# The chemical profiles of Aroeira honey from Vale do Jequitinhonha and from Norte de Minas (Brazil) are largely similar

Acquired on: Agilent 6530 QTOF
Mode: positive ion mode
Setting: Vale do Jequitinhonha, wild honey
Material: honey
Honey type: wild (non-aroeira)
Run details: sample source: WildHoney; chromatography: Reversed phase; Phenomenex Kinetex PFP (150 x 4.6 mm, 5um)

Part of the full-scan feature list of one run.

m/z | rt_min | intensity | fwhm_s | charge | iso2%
391.130 | 11.15 | 1.6e3 | 3 | - | -
120.954 | 11.15 | 1.2e3 | 16 | - | -
273.221 | 11.15 | 1.0e3 | 8 | - | -
143.066 | 11.15 | 9.9e2 | 3 | - | -
305.065 | 11.17 | 1.9e3 | 5 | - | -
209.118 | 11.17 | 1.0e3 | 7 | - | -
217.106 | 11.18 | 1.6e3 | 14 | - | -
182.191 | 11.18 | 1.5e3 | 8 | - | -
269.135 | 11.18 | 1.2e3 | 5 | - | -
229.142 | 11.18 | 1.2e3 | 14 | - | -
251.089 | 11.19 | 2.6e3 | 4 | - | -
153.092 | 11.19 | 2.4e3 | 8 | - | -
347.167 | 11.19 | 2.0e3 | 5 | - | -
311.145 | 11.19 | 1.7e3 | 6 | - | -
409.144 | 11.19 | 1.6e3 | 7 | - | -
441.300 | 11.19 | 1.3e3 | 3 | - | -
403.132 | 11.19 | 1.2e3 | 2 | - | -
446.798 | 11.19 | 1.1e3 | 35 | - | -
417.207 | 11.19 | 1.1e3 | 5 | - | -
111.088 | 11.19 | 1.1e3 | 8 | - | -
263.127 | 11.19 | 9.7e2 | 3 | - | -
335.102 | 11.20 | 3.5e3 | 30 | 1 | -
347.172 | 11.20 | 2.1e3 | 7 | - | -
102.128 | 11.20 | 2.0e3 | 52 | - | -
160.992 | 11.20 | 2.0e3 | 9 | - | -
123.117 | 11.20 | 1.4e3 | 17 | - | -
349.182 | 11.20 | 1.3e3 | 9 | - | -
350.101 | 11.20 | 1.1e3 | 16 | - | -
365.107 | 11.20 | 1.0e3 | 7 | - | -
136.113 | 11.22 | 2.2e3 | 6 | - | -
371.168 | 11.23 | 2.8e3 | 6 | 1 | -
137.964 | 11.23 | 1.2e3 | 12 | - | -
116.930 | 11.23 | 1.2e3 | 13 | - | -
110.073 | 11.23 | 1.0e3 | 6 | - | -
394.303 | 11.23 | 9.7e2 | 8 | - | -
294.075 | 11.24 | 2.2e3 | 3 | - | -
261.129 | 11.24 | 1.5e3 | 6 | - | -
365.111 | 11.24 | 1.0e3 | 5 | - | -
181.055 | 11.25 | 1.2e3 | 3 | - | -
121.100 | 11.25 | 2.5e3 | 19 | - | -
325.112 | 11.25 | 1.2e3 | 11 | - | -
375.162 | 11.25 | 9.7e2 | 7 | - | -
225.149 | 11.26 | 2.6e3 | 6 | 1 | -
393.193 | 11.26 | 1.9e3 | 13 | - | -
239.126 | 11.26 | 1.9e3 | 6 | - | -
163.120 | 11.26 | 9.6e2 | 6 | - | -
253.106 | 11.27 | 1.7e3 | 8 | - | -
207.032 | 11.27 | 1.2e3 | 44 | - | -
245.077 | 11.27 | 1.1e3 | 4 | - | -
207.139 | 11.27 | 1.0e3 | 5 | - | -
216.127 | 11.27 | 9.9e2 | 5 | - | -
265.025 | 11.28 | 1.3e3 | 36 | - | -
195.101 | 11.28 | 1.2e3 | 6 | - | -
533.222 | 11.28 | 1.2e3 | 5 | - | -
165.128 | 11.29 | 2.8e3 | 4 | - | -
277.100 | 11.29 | 1.1e3 | 6 | - | -
135.080 | 11.29 | 9.5e2 | 9 | - | -
211.066 | 11.30 | 2.0e3 | 7 | - | -
273.101 | 11.30 | 1.5e3 | 4 | - | -
317.120 | 11.30 | 1.4e3 | 17 | - | -
299.111 | 11.30 | 1.2e3 | 6 | - | -
205.120 | 11.30 | 1.0e3 | 6 | - | -
267.120 | 11.31 | 3.4e3 | 7 | - | -
271.153 | 11.31 | 1.8e3 | 6 | - | -
150.124 | 11.31 | 1.6e3 | 7 | - | -
287.146 | 11.31 | 1.5e3 | 8 | - | -
309.130 | 11.31 | 1.2e3 | 4 | - | -
179.072 | 11.31 | 1.1e3 | 20 | - | -
335.103 | 11.31 | 3.5e3 | 4 | - | -
198.128 | 11.31 | 1.7e3 | 15 | - | -
316.191 | 11.31 | 1.6e3 | 6 | - | -
477.820 | 11.31 | 1.2e3 | 5 | - | -
181.122 | 11.31 | 1.1e3 | 7 | - | -
134.893 | 11.31 | 9.9e2 | 18 | - | -
227.131 | 11.31 | 9.4e2 | 6 | - | -
391.174 | 11.32 | 2.9e3 | 9 | 1 | -
128.952 | 11.33 | 1.6e3 | 48 | - | -
701.393 | 11.33 | 1.4e3 | 5 | - | -
283.086 | 11.33 | 1.1e3 | 8 | - | -
122.056 | 11.33 | 1.1e3 | 8 | - | -
363.112 | 11.33 | 1.1e3 | 15 | - | -
313.180 | 11.33 | 1.1e3 | 11 | - | -
271.204 | 11.33 | 1.1e3 | 4 | - | -
134.098 | 11.33 | 1.1e3 | 28 | - | -
149.096 | 11.33 | 1.1e3 | 4 | - | -
163.115 | 11.33 | 9.9e2 | 5 | - | -
129.103 | 11.34 | 1.9e3 | 51 | - | -
309.126 | 11.34 | 1.4e3 | 10 | - | -
105.034 | 11.34 | 1.3e3 | 23 | - | -
143.063 | 11.34 | 1.3e3 | 15 | - | -
120.954 | 11.34 | 1.1e3 | 8 | - | -
204.064 | 11.34 | 1.1e3 | 4 | - | -
362.193 | 11.35 | 3.6e3 | 4 | 2 | -
315.158 | 11.35 | 1.9e3 | 21 | - | -
348.086 | 11.35 | 1.7e3 | 17 | - | -
141.093 | 11.35 | 1.7e3 | 5 | - | -
167.036 | 11.35 | 1.6e3 | 24 | - | -
417.207 | 11.35 | 1.3e3 | 8 | - | -
149.114 | 11.35 | 1.1e3 | 9 | - | -
162.113 | 11.35 | 1.0e3 | 8 | - | -
